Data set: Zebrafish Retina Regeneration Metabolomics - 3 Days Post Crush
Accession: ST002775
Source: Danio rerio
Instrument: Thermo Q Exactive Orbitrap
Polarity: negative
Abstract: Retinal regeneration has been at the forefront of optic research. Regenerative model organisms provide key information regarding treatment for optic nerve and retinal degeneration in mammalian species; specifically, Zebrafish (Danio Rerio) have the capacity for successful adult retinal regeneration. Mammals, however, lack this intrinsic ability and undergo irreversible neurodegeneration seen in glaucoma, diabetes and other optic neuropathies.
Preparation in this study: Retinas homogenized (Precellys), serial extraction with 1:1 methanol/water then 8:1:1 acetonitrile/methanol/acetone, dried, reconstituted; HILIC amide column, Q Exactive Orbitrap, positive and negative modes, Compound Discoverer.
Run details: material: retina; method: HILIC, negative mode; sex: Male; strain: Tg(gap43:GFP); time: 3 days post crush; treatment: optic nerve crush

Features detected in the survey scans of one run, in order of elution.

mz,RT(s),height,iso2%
213.004,312,1.1e5,-
189.950,312,1.0e5,-
134.030,312,9.3e4,-
179.955,312,8.5e4,-
394.073,312,8.4e4,-
270.976,312,7.0e4,-
211.009,312,6.9e4,-
149.024,312,6.5e4,-
179.056,313,1.1e6,-
226.997,313,7.2e5,34
373.089,313,1.8e5,-
72.992,313,1.7e5,-
288.987,313,1.2e5,-
374.087,313,8.6e4,-
217.012,314,6.5e5,-
87.008,314,5.6e5,-
177.040,314,2.1e5,-
249.092,314,1.9e5,-
71.013,314,1.4e5,-
327.004,314,9.6e4,-
226.013,314,7.6e4,-
211.931,314,6.8e4,-
187.042,315,1.0e6,-
277.025,315,8.6e5,-
307.036,315,6.4e5,-
286.913,315,3.9e5,-
127.003,315,8.8e4,-
114.023,315,8.1e4,-
119.946,315,8.1e4,-
167.034,315,7.5e4,-
128.017,315,6.7e4,-
237.951,315,6.5e4,-
254.016,316,6.4e5,-
188.949,316,6.3e5,-
215.033,316,4.9e5,34
135.075,316,3.4e5,-
148.990,316,3.0e5,-
359.028,316,2.1e5,-
325.008,316,2.1e5,-
294.998,316,1.6e5,-
